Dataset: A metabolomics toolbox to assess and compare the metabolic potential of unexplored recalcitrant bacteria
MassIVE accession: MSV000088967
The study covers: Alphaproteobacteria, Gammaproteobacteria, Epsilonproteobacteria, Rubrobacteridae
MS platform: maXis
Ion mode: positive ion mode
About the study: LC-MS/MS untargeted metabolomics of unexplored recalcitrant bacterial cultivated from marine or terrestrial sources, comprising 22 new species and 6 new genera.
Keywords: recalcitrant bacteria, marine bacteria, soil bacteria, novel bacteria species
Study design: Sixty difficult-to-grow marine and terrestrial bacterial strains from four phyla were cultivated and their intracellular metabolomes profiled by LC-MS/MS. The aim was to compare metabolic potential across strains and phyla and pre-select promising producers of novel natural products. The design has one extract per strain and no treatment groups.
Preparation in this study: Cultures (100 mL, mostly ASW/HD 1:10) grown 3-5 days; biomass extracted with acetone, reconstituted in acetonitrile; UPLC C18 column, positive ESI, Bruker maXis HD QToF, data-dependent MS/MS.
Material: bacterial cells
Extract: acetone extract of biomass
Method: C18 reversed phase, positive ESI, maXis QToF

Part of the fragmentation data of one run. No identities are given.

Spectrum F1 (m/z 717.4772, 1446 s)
227.2010 (37), 228.2047 (8), 309.2794 (25), 310.2825 (7), 717.4767 (999)

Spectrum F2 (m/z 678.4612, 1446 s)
327.0782 (28), 383.1411 (18), 607.3914 (21), 646.4350 (10), 663.4510 (22), 664.4606 (10), 676.4443 (45), 676.9451 (47), 678.4608 (999)

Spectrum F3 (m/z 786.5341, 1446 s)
122.0966 (340), 123.0938 (31), 123.0986 (36), 124.0872 (999), 125.0904 (74), 251.0472 (32), 327.0784 (199), 328.0827 (41), 383.1415 (45), 551.3276 (70), 552.3324 (26), 607.3922 (144), 608.3953 (66), 663.4541 (131), 664.4576 (51), 717.4772 (71), 717.9781 (39), 718.4794 (26)

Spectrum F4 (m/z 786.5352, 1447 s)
122.0965 (280), 123.0985 (38), 124.0871 (999), 125.0902 (68), 251.0475 (47), 327.0785 (212), 328.0818 (46), 383.1412 (50), 439.2042 (14), 495.2663 (18), 551.3297 (80), 552.3323 (25), 607.3907 (145), 608.3952 (56), 663.4544 (124), 664.4584 (60), 717.4772 (32), 717.9786 (30)

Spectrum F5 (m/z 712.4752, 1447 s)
227.2007 (43), 265.9615 (11), 304.9727 (11), 307.2643 (30), 308.2675 (10), 309.2794 (25), 678.4603 (39), 678.9631 (25), 679.4650 (15), 712.4742 (999)

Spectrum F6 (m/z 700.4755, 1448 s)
90.9765 (29), 226.9520 (33), 362.9271 (26), 632.3928 (33), 668.4470 (28), 668.9506 (30), 698.4568 (119), 698.9584 (109), 700.4739 (999)

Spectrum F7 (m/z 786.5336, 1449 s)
83.0603 (17), 122.0967 (344), 123.0992 (31), 124.0872 (999), 125.0901 (72), 251.0466 (30), 327.0785 (210), 328.0815 (38), 383.1411 (52), 384.1451 (16), 495.2655 (23), 551.3292 (73), 552.3326 (21), 607.3915 (141), 608.3956 (57), 663.4534 (107), 664.4567 (63), 717.4766 (16)

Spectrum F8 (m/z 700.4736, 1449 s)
226.9511 (20), 362.9280 (15), 624.3992 (12), 632.3930 (13), 668.4471 (23), 698.4562 (55), 698.9592 (50), 700.4740 (999)

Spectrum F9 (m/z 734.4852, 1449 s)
74.0966 (55), 307.2650 (40), 668.4462 (29), 700.4734 (228), 700.9767 (168), 701.4758 (66), 701.9805 (39), 731.9873 (62), 734.4875 (999)

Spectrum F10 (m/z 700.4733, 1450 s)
226.9513 (23), 307.2642 (9), 362.9271 (13), 668.4473 (9), 698.4576 (35), 698.9579 (26), 700.4734 (999)

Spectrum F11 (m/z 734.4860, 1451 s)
74.0961 (16), 227.2007 (26), 307.2642 (39), 309.2808 (15), 700.4745 (121), 700.9752 (101), 701.4791 (52), 701.9803 (23), 731.9886 (33), 732.4971 (15), 734.4863 (999)

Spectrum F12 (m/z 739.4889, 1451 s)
226.9524 (19), 227.2016 (39), 265.9627 (16), 309.2785 (21), 739.4898 (999)

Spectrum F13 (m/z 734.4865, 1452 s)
227.2009 (46), 307.2636 (21), 308.2664 (8), 309.2787 (30), 310.2826 (8), 700.4725 (72), 700.9760 (58), 701.4756 (23), 731.9934 (13), 734.4869 (999)

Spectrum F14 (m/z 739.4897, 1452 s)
129.9871 (13), 227.2007 (33), 265.9632 (13), 309.2797 (23), 737.0057 (10), 739.4901 (999)

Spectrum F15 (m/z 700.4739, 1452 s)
90.9771 (20), 226.9521 (37), 309.2794 (13), 362.9281 (15), 698.4577 (41), 698.9567 (29), 700.4740 (999)

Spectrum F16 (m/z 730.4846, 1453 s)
307.2643 (251), 308.2670 (69), 700.4734 (90), 727.9879 (65), 730.4847 (999)

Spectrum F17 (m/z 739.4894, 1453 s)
90.9766 (7), 227.2016 (44), 265.9629 (13), 309.2804 (26), 667.4150 (7), 667.9182 (10), 737.0021 (8), 737.5095 (9), 739.4899 (999)

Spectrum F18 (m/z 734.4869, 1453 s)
95.0856 (7), 227.2010 (54), 228.2038 (7), 307.2650 (28), 308.2678 (9), 309.2794 (35), 310.2823 (7), 700.4734 (24), 700.9755 (24), 701.4766 (7), 731.9916 (8), 734.4869 (999)

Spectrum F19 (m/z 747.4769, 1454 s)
712.4747 (140), 712.9771 (132), 713.4770 (77), 744.9981 (67), 745.5079 (52), 747.4774 (999)

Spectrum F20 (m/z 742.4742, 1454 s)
265.9624 (23), 401.9362 (13), 712.4750 (17), 739.4895 (78), 739.9909 (999), 740.4924 (590), 742.4747 (151)

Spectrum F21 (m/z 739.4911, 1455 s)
226.9514 (7), 227.2009 (32), 265.9633 (12), 309.2802 (24), 310.2822 (5), 401.9390 (5), 659.4169 (10), 659.9201 (6), 667.4158 (14), 667.9154 (7), 739.4904 (999)

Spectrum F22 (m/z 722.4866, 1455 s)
646.4088 (22), 654.4051 (20), 685.4351 (27), 690.4611 (28), 690.9612 (31), 720.4673 (85), 720.9689 (71), 722.4865 (999)

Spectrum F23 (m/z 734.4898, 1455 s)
81.0694 (10), 227.2008 (79), 307.2638 (33), 308.2699 (10), 309.2788 (38), 700.4706 (15), 700.9698 (10), 731.9789 (10), 734.4864 (999)

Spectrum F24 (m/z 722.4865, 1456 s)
309.2782 (21), 646.4088 (14), 654.4080 (15), 654.9061 (10), 685.4363 (12), 690.4603 (16), 720.4688 (38), 720.9702 (37), 722.4878 (999)

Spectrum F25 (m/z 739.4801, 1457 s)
226.9519 (363), 227.2000 (999), 309.2781 (450), 659.4158 (350), 667.4153 (345)

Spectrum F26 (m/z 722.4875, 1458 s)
309.2803 (16), 654.4084 (12), 720.4648 (25), 720.9706 (21), 722.4877 (999)

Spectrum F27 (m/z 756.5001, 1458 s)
307.2629 (26), 722.4857 (133), 722.9907 (107), 723.4918 (66), 753.9988 (33), 756.5010 (999)

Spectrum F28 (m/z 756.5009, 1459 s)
227.2010 (15), 307.2638 (27), 309.2803 (11), 722.4868 (61), 722.9897 (47), 723.4909 (23), 754.0052 (22), 754.5079 (15), 756.5010 (999)

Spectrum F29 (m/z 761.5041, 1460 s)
760.4831 (70), 760.9915 (65), 761.5038 (999)

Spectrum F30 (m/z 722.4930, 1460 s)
720.4664 (46), 720.9695 (38), 722.4872 (999)

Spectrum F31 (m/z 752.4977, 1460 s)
307.2642 (230), 308.2675 (65), 752.4976 (999)

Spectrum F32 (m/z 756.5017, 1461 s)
227.2021 (26), 307.2648 (37), 309.2797 (18), 722.4885 (24), 722.9913 (14), 723.4935 (15), 754.0059 (17), 754.5062 (12), 756.5012 (999)

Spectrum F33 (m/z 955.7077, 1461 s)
955.7080 (999)

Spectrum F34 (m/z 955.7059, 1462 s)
955.7066 (999)

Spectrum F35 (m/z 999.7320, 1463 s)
999.7325 (999)

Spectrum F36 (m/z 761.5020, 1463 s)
227.2007 (41), 761.5038 (999)

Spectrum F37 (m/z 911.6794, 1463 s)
911.6807 (999)

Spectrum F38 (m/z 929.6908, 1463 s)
927.6555 (55), 929.6898 (999)

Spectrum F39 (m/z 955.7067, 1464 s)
955.7064 (999)

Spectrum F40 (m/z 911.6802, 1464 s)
911.6790 (999)

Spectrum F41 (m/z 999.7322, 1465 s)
999.7317 (999)

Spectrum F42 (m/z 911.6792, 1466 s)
911.6798 (999)

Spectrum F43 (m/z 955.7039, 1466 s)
673.4500 (10), 955.7056 (999)

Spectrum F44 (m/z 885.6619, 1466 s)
885.6637 (999)

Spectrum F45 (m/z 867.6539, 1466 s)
867.6519 (999)

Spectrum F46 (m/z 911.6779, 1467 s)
629.4244 (5), 911.6801 (999)

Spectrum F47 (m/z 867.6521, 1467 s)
867.6531 (999)

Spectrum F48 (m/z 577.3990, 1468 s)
575.4135 (71), 577.4011 (999)

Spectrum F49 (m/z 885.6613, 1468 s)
883.6279 (101), 885.6638 (999)

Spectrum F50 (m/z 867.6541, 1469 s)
867.6534 (999)

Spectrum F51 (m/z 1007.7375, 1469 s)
1007.7365 (999)

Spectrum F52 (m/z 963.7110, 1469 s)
963.7117 (999)

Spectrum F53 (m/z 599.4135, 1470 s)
599.4131 (999), 599.4647 (38)

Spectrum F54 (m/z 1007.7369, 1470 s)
1007.7380 (999)

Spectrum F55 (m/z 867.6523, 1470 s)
867.6526 (999)

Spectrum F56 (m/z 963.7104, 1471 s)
963.7115 (999)

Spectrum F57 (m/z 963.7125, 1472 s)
963.7115 (999)

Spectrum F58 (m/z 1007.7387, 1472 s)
1007.7383 (999)

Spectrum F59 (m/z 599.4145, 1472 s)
599.4135 (999)

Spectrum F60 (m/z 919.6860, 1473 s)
919.6835 (999)

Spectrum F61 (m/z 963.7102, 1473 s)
963.7106 (999)

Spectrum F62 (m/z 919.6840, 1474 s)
919.6848 (999)

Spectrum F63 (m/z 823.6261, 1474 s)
823.6277 (999)

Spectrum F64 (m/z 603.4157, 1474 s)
600.9169 (21), 603.4158 (999)

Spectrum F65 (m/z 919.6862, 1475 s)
919.6852 (999)

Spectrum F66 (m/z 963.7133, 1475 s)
963.7117 (999)

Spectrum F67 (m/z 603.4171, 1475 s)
603.4164 (999)

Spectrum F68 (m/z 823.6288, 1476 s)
265.9631 (37), 823.6276 (999)

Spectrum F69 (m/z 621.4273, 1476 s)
619.4373 (27), 621.4276 (999)

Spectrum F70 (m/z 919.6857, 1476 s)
919.6861 (999)

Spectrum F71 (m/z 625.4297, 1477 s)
622.9324 (17), 625.4297 (999)

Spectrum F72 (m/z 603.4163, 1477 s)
603.4170 (999)

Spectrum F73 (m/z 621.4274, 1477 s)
619.4412 (25), 621.4277 (999)

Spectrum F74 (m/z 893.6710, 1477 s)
226.9520 (34), 893.6698 (999)
